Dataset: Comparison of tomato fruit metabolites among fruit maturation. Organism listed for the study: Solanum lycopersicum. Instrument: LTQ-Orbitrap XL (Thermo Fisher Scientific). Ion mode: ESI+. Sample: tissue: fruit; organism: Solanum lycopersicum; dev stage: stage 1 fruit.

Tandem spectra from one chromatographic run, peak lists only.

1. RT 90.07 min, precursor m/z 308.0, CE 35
BEGIN PEAKS
174.9:2.84
202.0:16.67
208.0:4.92
209.0:4.25
243.9:63.04
245.0:10.01
265.8:44.92
280.0:100.00
290.1:5.87
307.9:71.68
END PEAKS

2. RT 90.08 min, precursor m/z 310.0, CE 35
BEGIN PEAKS
201.9:4.85
203.9:12.13
209.0:3.36
244.0:17.79
245.1:5.17
246.0:36.40
247.0:4.58
267.9:49.78
281.9:100.00
310.0:73.54
END PEAKS

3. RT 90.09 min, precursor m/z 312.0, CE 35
BEGIN PEAKS
203.8:11.08
210.9:5.88
246.0:47.39
246.9:8.23
247.9:23.61
269.9:42.70
283.9:100.00
294.1:6.68
294.9:5.26
311.9:71.92
END PEAKS

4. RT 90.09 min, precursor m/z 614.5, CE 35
BEGIN PEAKS
221.0:2.16
327.3:2.58
415.1:100.00
448.1:3.97
449.1:8.14
597.0:20.79
END PEAKS

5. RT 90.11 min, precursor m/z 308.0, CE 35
BEGIN PEAKS
175.0:2.76
201.9:15.73
208.1:5.41
209.0:4.64
244.0:54.10
245.0:7.68
265.8:40.28
279.9:100.00
290.1:6.37
307.9:71.34
END PEAKS

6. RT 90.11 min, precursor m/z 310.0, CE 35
BEGIN PEAKS
202.0:5.36
203.9:11.25
208.0:3.46
209.0:4.03
244.0:15.97
246.0:38.99
247.0:3.52
267.9:41.11
281.9:100.00
309.9:72.85
END PEAKS

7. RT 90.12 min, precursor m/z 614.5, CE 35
BEGIN PEAKS
221.1:2.43
309.2:2.05
327.2:3.22
371.2:2.64
415.1:100.00
448.1:3.17
449.1:8.91
597.0:21.51
END PEAKS

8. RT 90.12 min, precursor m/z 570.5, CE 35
BEGIN PEAKS
177.0:2.31
371.2:100.00
541.3:3.32
542.1:2.56
553.0:30.08
END PEAKS

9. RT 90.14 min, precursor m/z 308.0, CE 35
BEGIN PEAKS
175.0:4.12
201.9:16.91
207.9:4.33
209.0:5.37
243.9:62.60
245.0:7.75
265.9:45.21
280.0:100.00
290.0:6.67
308.0:77.44
END PEAKS

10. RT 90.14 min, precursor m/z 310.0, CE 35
BEGIN PEAKS
201.9:4.50
203.8:12.54
209.0:3.60
243.9:18.77
246.0:42.31
247.0:6.35
267.9:45.61
281.9:100.00
292.2:2.82
309.9:77.25
END PEAKS

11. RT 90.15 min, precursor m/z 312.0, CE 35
BEGIN PEAKS
203.9:7.01
205.8:6.61
211.0:4.44
245.9:40.92
247.0:5.42
248.0:21.61
269.9:47.71
284.0:100.00
294.1:7.50
311.9:57.18
END PEAKS

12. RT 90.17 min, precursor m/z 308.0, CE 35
BEGIN PEAKS
174.9:3.14
201.9:15.77
207.9:5.02
209.1:4.33
244.0:62.70
245.1:8.65
265.9:46.53
279.9:100.00
290.0:6.00
307.9:81.05
END PEAKS

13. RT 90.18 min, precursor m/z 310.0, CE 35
BEGIN PEAKS
201.9:5.81
203.9:10.55
207.9:3.12
208.9:4.39
243.9:19.90
245.8:43.58
247.0:4.94
267.9:43.43
281.9:100.00
309.9:72.61
END PEAKS

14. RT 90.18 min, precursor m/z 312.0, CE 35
BEGIN PEAKS
204.0:10.91
206.0:4.17
245.9:38.72
247.0:3.90
248.0:20.37
269.8:38.67
284.0:100.00
294.0:8.94
295.1:4.13
311.9:59.47
END PEAKS

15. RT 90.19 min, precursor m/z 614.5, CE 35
BEGIN PEAKS
221.1:2.07
265.0:2.60
309.1:2.62
327.2:2.27
371.2:2.49
415.2:100.00
448.1:3.84
449.2:6.88
597.0:20.84
END PEAKS

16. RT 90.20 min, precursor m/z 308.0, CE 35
BEGIN PEAKS
174.9:3.17
201.9:14.45
208.0:3.74
209.0:5.22
244.0:55.96
245.0:7.13
265.9:44.82
279.9:100.00
290.1:6.58
307.9:65.48
END PEAKS

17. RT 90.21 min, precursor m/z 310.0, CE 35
BEGIN PEAKS
201.9:6.84
203.9:11.96
209.1:3.77
243.9:19.97
245.3:5.78
245.9:38.23
247.0:4.74
267.9:43.48
281.9:100.00
309.9:78.42
END PEAKS

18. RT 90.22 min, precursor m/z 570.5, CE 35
BEGIN PEAKS
371.1:100.00
541.5:5.18
552.5:3.80
553.2:25.59
END PEAKS

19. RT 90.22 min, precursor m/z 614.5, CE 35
BEGIN PEAKS
221.1:2.15
265.1:2.27
327.3:2.31
371.3:2.26
415.1:100.00
448.3:3.73
449.2:7.37
596.5:3.95
597.1:15.42
END PEAKS

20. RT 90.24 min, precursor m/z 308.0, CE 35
BEGIN PEAKS
174.8:2.82
201.9:16.55
208.0:4.62
209.0:4.55
243.9:61.08
245.0:8.50
265.9:40.16
279.9:100.00
290.2:4.66
307.9:73.83
END PEAKS

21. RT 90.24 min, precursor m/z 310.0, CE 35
BEGIN PEAKS
202.0:6.40
203.9:11.11
208.9:3.38
243.9:18.62
245.1:4.17
246.0:36.91
246.9:5.73
267.8:40.89
281.9:100.00
309.9:72.85
END PEAKS

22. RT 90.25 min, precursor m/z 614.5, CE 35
BEGIN PEAKS
221.0:2.60
265.1:2.04
327.1:2.24
371.1:3.12
415.1:100.00
448.2:2.83
449.2:6.16
597.0:20.40
END PEAKS

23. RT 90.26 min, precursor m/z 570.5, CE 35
BEGIN PEAKS
371.1:100.00
541.5:3.41
552.6:6.85
553.2:23.19
END PEAKS

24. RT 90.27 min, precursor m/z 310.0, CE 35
BEGIN PEAKS
201.9:4.73
203.9:10.60
209.0:3.31
244.0:20.34
245.8:42.65
247.0:4.69
267.9:46.12
281.9:100.00
292.1:3.02
309.9:70.56
END PEAKS

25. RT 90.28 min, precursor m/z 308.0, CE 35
BEGIN PEAKS
174.9:3.85
201.9:14.34
208.0:4.06
209.1:4.20
244.0:58.69
244.9:5.85
265.8:42.92
279.9:100.00
290.1:6.77
307.9:69.04
END PEAKS

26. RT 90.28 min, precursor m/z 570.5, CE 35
BEGIN PEAKS
177.0:2.05
371.2:100.00
541.5:3.47
552.5:4.15
553.1:25.34
END PEAKS

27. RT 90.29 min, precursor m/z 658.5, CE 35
BEGIN PEAKS
353.1:2.14
371.0:2.84
415.1:2.78
459.2:100.00
640.5:4.33
641.2:15.76
END PEAKS

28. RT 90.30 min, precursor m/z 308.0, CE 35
BEGIN PEAKS
174.9:3.74
201.9:14.16
208.0:4.73
209.0:4.91
243.9:60.60
245.0:7.69
265.9:44.63
279.9:100.00
290.0:6.83
308.0:72.46
END PEAKS

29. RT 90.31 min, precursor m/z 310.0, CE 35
BEGIN PEAKS
201.9:4.50
203.9:10.19
209.0:3.49
243.9:21.14
245.3:5.59
245.9:38.55
246.9:4.61
267.9:44.02
281.9:100.00
309.9:75.63
END PEAKS

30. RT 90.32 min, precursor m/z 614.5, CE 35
BEGIN PEAKS
221.0:2.53
327.2:2.65
371.0:2.62
415.1:100.00
448.1:2.79
449.1:5.15
596.6:5.14
597.2:11.71
END PEAKS

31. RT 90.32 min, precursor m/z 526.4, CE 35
BEGIN PEAKS
327.1:100.00
509.0:53.27
END PEAKS

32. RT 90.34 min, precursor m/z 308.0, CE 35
BEGIN PEAKS
174.8:3.80
201.9:16.89
208.0:3.81
209.1:3.30
243.9:52.05
244.9:8.48
265.9:45.65
279.9:100.00
290.1:6.90
307.9:77.34
END PEAKS

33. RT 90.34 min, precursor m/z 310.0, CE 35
BEGIN PEAKS
202.0:4.49
204.0:11.10
207.9:2.85
243.9:17.64
245.1:3.31
246.0:35.77
247.1:5.06
267.9:41.67
281.9:100.00
309.9:70.36
END PEAKS

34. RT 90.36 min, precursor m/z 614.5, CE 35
BEGIN PEAKS
177.0:2.08
327.2:3.55
371.1:2.88
415.1:100.00
448.1:3.12
449.1:7.45
596.6:3.91
597.2:13.64
END PEAKS

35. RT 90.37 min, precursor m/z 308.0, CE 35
BEGIN PEAKS
174.9:3.66
201.9:17.49
207.9:5.45
208.9:3.75
243.9:60.89
245.0:7.80
265.8:42.99
279.9:100.00
290.2:7.01
307.9:72.56
END PEAKS

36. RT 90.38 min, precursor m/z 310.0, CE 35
BEGIN PEAKS
201.9:5.19
203.9:9.91
208.0:4.65
209.0:4.10
243.9:20.02
245.9:44.80
247.0:4.31
267.9:47.00
281.9:100.00
309.9:84.28
END PEAKS

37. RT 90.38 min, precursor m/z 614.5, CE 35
BEGIN PEAKS
221.0:2.40
309.1:2.33
327.2:2.17
371.1:2.35
415.1:100.00
448.1:2.07
449.2:5.90
596.6:3.63
597.2:17.46
END PEAKS

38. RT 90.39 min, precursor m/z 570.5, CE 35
BEGIN PEAKS
177.0:2.28
371.1:100.00
541.6:3.31
553.0:31.59
END PEAKS

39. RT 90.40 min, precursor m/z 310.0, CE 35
BEGIN PEAKS
201.9:4.16
203.9:11.00
243.9:17.22
245.0:3.59
246.0:36.33
247.0:4.45
267.9:40.28
281.9:100.00
292.1:3.08
309.9:72.07
END PEAKS

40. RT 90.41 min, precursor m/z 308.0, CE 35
BEGIN PEAKS
174.8:3.28
202.0:15.69
208.0:4.03
209.1:4.70
243.9:58.94
245.1:6.54
265.8:43.46
279.9:100.00
290.0:7.69
307.9:75.44
END PEAKS

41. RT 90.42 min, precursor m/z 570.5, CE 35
BEGIN PEAKS
177.0:2.32
327.1:2.45
371.1:100.00
541.6:2.39
552.5:3.85
553.2:26.07
END PEAKS

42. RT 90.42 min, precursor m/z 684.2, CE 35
BEGIN PEAKS
221.0:2.23
266.9:3.95
281.1:2.06
324.9:3.09
341.0:34.16
354.9:18.13
358.8:3.05
428.9:100.00
445.0:3.07
END PEAKS

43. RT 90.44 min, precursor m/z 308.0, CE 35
BEGIN PEAKS
174.9:3.65
201.9:17.09
207.9:4.65
209.1:4.24
243.9:63.62
245.1:7.04
265.9:45.17
279.9:100.00
290.0:7.29
307.9:70.90
END PEAKS

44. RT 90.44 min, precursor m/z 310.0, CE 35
BEGIN PEAKS
201.9:4.17
204.0:9.96
208.0:3.83
244.0:19.46
245.9:39.04
247.1:5.33
267.8:42.85
281.9:100.00
292.2:3.27
309.9:71.88
END PEAKS

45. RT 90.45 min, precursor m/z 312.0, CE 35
BEGIN PEAKS
203.8:16.26
205.9:6.07
246.0:42.29
247.1:6.28
247.9:18.71
269.8:45.95
283.9:100.00
294.1:11.09
295.1:7.85
312.0:72.12
END PEAKS

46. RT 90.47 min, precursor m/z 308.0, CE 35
BEGIN PEAKS
202.0:15.95
208.0:4.23
209.1:3.98
222.9:2.25
243.9:64.99
245.1:9.34
265.9:44.17
279.9:100.00
290.0:5.93
307.9:72.31
END PEAKS

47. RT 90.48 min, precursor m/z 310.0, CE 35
BEGIN PEAKS
201.8:6.07
203.8:9.75
208.0:2.95
243.9:20.61
245.2:6.32
246.0:36.16
247.0:5.68
267.9:41.80
281.9:100.00
309.9:79.49
END PEAKS

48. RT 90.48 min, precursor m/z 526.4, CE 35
BEGIN PEAKS
327.2:100.00
509.0:55.18
END PEAKS

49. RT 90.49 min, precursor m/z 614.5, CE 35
BEGIN PEAKS
327.2:3.26
415.2:100.00
449.1:4.66
596.6:5.23
597.3:16.87
END PEAKS

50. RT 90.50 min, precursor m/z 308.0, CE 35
BEGIN PEAKS
174.9:3.69
201.9:19.89
207.9:4.54
209.0:4.65
243.9:67.68
245.0:8.01
265.8:49.29
279.9:100.00
290.1:5.27
307.9:76.66
END PEAKS

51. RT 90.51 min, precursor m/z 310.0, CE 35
BEGIN PEAKS
176.9:2.36
201.9:6.83
203.8:11.17
209.1:4.00
243.9:21.04
245.9:37.82
246.9:8.07
267.9:44.07
281.9:100.00
310.0:79.39
END PEAKS

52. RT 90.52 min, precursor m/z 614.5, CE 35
BEGIN PEAKS
327.1:2.44
371.3:2.15
397.1:2.05
415.1:100.00
449.2:3.34
596.3:2.06
597.2:19.60
END PEAKS

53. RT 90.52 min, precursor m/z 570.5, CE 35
BEGIN PEAKS
283.1:2.43
371.2:100.00
552.4:2.55
553.1:24.18
END PEAKS

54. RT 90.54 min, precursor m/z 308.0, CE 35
BEGIN PEAKS
174.9:2.89
201.9:15.41
208.0:4.42
209.0:4.50
244.0:54.98
244.9:8.72
265.9:45.78
279.9:100.00
290.3:4.95
307.9:73.19
END PEAKS

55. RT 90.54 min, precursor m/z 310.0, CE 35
BEGIN PEAKS
177.0:2.39
201.9:4.77
203.9:10.58
244.0:18.47
245.1:2.74
246.0:38.04
247.0:3.99
267.8:46.44
281.9:100.00
309.9:67.48
END PEAKS

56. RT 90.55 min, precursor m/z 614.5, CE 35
BEGIN PEAKS
327.2:2.56
371.3:2.13
415.1:100.00
448.1:2.19
449.3:5.05
596.5:3.85
597.1:17.44
END PEAKS

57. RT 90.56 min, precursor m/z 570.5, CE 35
BEGIN PEAKS
177.1:2.29
283.2:2.23
371.2:100.00
552.6:4.50
553.2:25.46
END PEAKS

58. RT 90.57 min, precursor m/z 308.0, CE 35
BEGIN PEAKS
174.9:3.69
201.9:17.37
208.0:5.09
209.1:4.25
243.9:60.45
245.0:8.31
265.9:41.89
279.9:100.00
290.1:4.59
308.0:73.68
END PEAKS

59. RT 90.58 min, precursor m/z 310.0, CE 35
BEGIN PEAKS
202.0:3.89
203.8:11.79
209.0:3.49
243.9:19.70
245.2:5.33
246.0:36.11
246.9:4.92
267.9:43.97
281.9:100.00
309.9:67.92
END PEAKS

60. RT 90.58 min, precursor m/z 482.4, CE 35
BEGIN PEAKS
283.1:76.22
465.0:100.00
END PEAKS

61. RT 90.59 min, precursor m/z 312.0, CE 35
BEGIN PEAKS
203.9:10.64
205.9:5.96
210.9:4.50
245.9:40.99
247.0:5.09
248.0:19.46
269.9:43.97
284.0:100.00
294.1:9.79
311.9:65.28
END PEAKS

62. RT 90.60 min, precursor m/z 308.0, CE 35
BEGIN PEAKS
175.0:4.09
201.9:16.89
208.0:4.14
209.0:5.17
243.9:59.96
245.0:9.74
265.8:46.80
279.9:100.00
290.1:4.45
307.9:77.49
END PEAKS

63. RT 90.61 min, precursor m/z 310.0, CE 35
BEGIN PEAKS
202.0:5.75
203.8:9.77
208.0:3.93
244.0:19.15
245.3:5.33
245.9:37.79
247.0:4.28
267.9:42.16
281.9:100.00
309.9:72.36
END PEAKS

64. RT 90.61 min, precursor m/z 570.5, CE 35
BEGIN PEAKS
177.0:2.16
283.1:2.01
371.2:100.00
553.1:31.98
END PEAKS

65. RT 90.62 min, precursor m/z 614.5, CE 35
BEGIN PEAKS
221.1:2.43
264.9:2.29
327.2:3.18
371.2:3.18
415.1:100.00
448.2:2.39
449.2:3.81
597.0:19.60
END PEAKS

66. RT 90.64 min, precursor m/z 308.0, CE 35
BEGIN PEAKS
175.0:3.56
201.9:15.47
208.0:4.62
209.0:4.57
243.9:62.11
245.0:8.65
265.8:48.14
279.9:100.00
290.1:4.12
307.9:70.95
END PEAKS

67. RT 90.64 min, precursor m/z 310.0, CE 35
BEGIN PEAKS
201.9:4.89
203.8:11.69
209.0:3.57
244.0:18.12
245.1:3.01
246.0:37.21
247.1:4.44
267.9:41.87
281.9:100.00
309.9:71.73
END PEAKS

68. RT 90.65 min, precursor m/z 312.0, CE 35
BEGIN PEAKS
203.9:8.86
206.0:5.80
246.0:39.26
247.0:6.11
248.1:16.38
269.8:42.97
283.9:100.00
294.1:7.55
295.1:5.64
312.0:63.87
END PEAKS

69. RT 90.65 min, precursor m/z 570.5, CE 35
BEGIN PEAKS
177.1:2.16
371.1:100.00
553.0:28.96
END PEAKS

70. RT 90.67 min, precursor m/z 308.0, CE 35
BEGIN PEAKS
175.0:4.89
201.9:16.89
208.0:5.42
209.0:5.38
243.9:63.48
245.0:10.07
265.9:46.26
279.9:100.00
290.0:4.49
308.0:74.37
END PEAKS

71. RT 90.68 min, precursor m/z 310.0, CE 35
BEGIN PEAKS
201.9:6.36
203.9:9.64
208.0:4.31
209.1:4.30
243.9:19.62
246.0:41.75
247.0:4.11
267.9:45.09
281.9:100.00
309.9:66.70
END PEAKS

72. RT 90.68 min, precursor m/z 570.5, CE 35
BEGIN PEAKS
283.3:2.35
371.1:100.00
553.1:31.67
END PEAKS

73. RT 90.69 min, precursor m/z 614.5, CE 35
BEGIN PEAKS
221.0:2.66
327.2:2.51
371.1:2.40
415.1:100.00
449.1:4.71
597.1:19.30
END PEAKS

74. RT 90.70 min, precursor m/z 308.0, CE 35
BEGIN PEAKS
174.8:2.69
201.8:15.61
208.0:3.77
209.1:5.51
243.9:57.81
245.0:7.28
265.8:43.73
279.9:100.00
290.1:5.52
308.0:75.24
END PEAKS

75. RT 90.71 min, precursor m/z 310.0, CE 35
BEGIN PEAKS
201.9:5.52
203.8:10.31
208.0:3.72
244.0:19.13
245.2:4.33
246.0:37.28
247.0:4.16
267.9:45.07
281.9:100.00
309.9:72.27
END PEAKS

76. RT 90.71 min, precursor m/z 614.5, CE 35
BEGIN PEAKS
327.1:3.43
371.2:2.48
415.2:100.00
449.3:4.42
596.5:2.55
597.2:16.21
END PEAKS

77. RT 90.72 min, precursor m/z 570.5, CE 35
BEGIN PEAKS
176.9:2.28
371.1:100.00
553.0:32.81
END PEAKS

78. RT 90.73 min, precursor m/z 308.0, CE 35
BEGIN PEAKS
174.8:3.34
201.9:14.58
208.0:6.52
209.0:5.33
244.0:62.16
245.0:7.12
265.9:43.99
279.9:100.00
290.1:4.90
307.9:75.44
END PEAKS

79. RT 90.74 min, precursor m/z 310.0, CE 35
BEGIN PEAKS
202.0:5.55
203.9:12.34
208.0:2.92
209.1:3.75
243.9:18.95
245.9:39.55
246.9:5.77
267.9:42.75
281.9:100.00
309.9:70.41
END PEAKS

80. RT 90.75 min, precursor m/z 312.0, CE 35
BEGIN PEAKS
204.0:10.49
205.9:5.40
210.0:5.83
246.0:40.84
247.0:7.39
247.9:20.19
269.9:41.04
283.9:100.00
294.0:8.27
312.0:66.65
END PEAKS

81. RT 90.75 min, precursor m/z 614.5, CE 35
BEGIN PEAKS
327.2:2.76
371.3:2.28
415.1:100.00
448.1:2.23
449.2:4.88
596.6:5.35
597.2:15.01
END PEAKS

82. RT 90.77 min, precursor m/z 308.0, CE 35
BEGIN PEAKS
174.9:3.14
201.9:15.49
207.9:5.17
209.0:5.39
243.9:57.47
245.0:7.60
265.8:45.90
279.9:100.00
290.1:6.60
307.9:73.14
END PEAKS

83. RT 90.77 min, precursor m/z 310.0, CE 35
BEGIN PEAKS
201.9:4.43
203.9:10.99
208.1:3.33
244.0:21.83
245.0:3.64
245.9:40.09
247.1:4.06
267.9:48.46
281.9:100.00
309.9:72.07
END PEAKS

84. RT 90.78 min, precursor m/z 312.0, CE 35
BEGIN PEAKS
203.9:8.29
206.0:6.56
245.9:40.53
247.0:7.79
248.0:19.92
267.0:3.77
269.8:44.09
283.9:100.00
294.1:7.09
311.9:60.60
END PEAKS

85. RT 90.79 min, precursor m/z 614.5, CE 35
BEGIN PEAKS
309.1:2.35
327.1:3.11
371.2:3.45
415.1:100.00
449.2:5.17
597.0:19.32
END PEAKS

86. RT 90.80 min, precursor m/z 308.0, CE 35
BEGIN PEAKS
175.0:2.63
202.0:14.50
208.0:4.59
209.1:4.47
243.9:54.64
245.0:8.03
265.8:39.36
279.9:100.00
290.1:5.70
307.9:75.83
END PEAKS

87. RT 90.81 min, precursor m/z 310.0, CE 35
BEGIN PEAKS
201.9:4.89
203.9:11.49
243.9:18.40
245.2:5.90
245.9:38.11
247.0:4.15
267.9:47.02
281.9:100.00
292.1:2.92
309.9:71.88
END PEAKS

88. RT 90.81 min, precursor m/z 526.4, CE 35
BEGIN PEAKS
327.1:100.00
508.9:55.57
END PEAKS

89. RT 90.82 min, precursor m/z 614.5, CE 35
BEGIN PEAKS
221.0:2.94
309.0:2.72
327.1:2.78
371.2:2.13
415.2:100.00
448.4:2.70
449.1:4.14
596.5:5.37
597.1:16.48
END PEAKS

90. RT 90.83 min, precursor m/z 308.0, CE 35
BEGIN PEAKS
175.0:3.67
201.9:15.36
208.0:4.37
209.1:4.87
244.0:59.67
245.0:7.75
265.9:47.36
279.9:100.00
290.1:6.22
307.9:79.35
END PEAKS

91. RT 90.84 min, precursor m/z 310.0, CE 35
BEGIN PEAKS
201.9:4.25
203.9:12.07
208.9:3.65
243.9:20.85
244.9:3.34
245.9:39.11
247.0:4.19
267.8:41.28
281.9:100.00
309.9:74.80
END PEAKS

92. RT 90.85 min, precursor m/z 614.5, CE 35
BEGIN PEAKS
220.9:2.38
309.1:2.28
327.2:2.77
371.2:2.71
415.1:100.00
448.2:2.30
449.2:5.61
596.5:4.68
597.1:18.40
END PEAKS

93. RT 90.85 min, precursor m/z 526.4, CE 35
BEGIN PEAKS
327.1:100.00
509.1:53.32
END PEAKS

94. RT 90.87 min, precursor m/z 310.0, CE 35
BEGIN PEAKS
201.9:5.04
203.9:13.26
209.0:4.25
243.9:20.45
245.1:3.51
246.0:44.97
267.9:49.56
281.9:100.00
292.3:3.58
309.9:79.59
END PEAKS

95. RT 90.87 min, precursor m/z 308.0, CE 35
BEGIN PEAKS
174.8:2.90
201.8:15.42
208.0:4.61
209.0:5.58
244.0:61.13
245.0:7.87
265.8:47.85
279.9:100.00
290.2:3.52
307.9:77.98
END PEAKS

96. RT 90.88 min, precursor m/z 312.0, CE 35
BEGIN PEAKS
203.9:11.55
206.0:4.65
211.0:5.34
246.0:38.94
248.0:21.41
269.9:43.16
283.9:100.00
294.1:9.25
295.0:5.23
312.0:67.24
END PEAKS

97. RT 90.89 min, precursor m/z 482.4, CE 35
BEGIN PEAKS
283.1:70.31
465.0:100.00
END PEAKS

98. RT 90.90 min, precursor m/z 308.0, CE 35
BEGIN PEAKS
174.9:3.03
201.9:12.98
208.0:4.20
208.9:4.08
243.9:56.30
245.0:7.89
265.9:44.41
279.9:100.00
290.0:6.56
307.9:64.70
END PEAKS

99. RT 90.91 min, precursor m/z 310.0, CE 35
BEGIN PEAKS
176.9:2.95
201.9:5.50
203.9:11.54
207.9:4.07
243.9:19.64
245.9:43.85
247.0:4.98
267.9:44.82
281.9:100.00
309.9:75.15
END PEAKS

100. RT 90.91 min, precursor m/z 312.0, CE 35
BEGIN PEAKS
203.9:12.87
205.9:5.70
246.0:37.40
247.0:6.88
247.9:16.92
269.9:47.58
283.9:100.00
294.0:9.41
295.1:3.62
312.0:60.45
END PEAKS
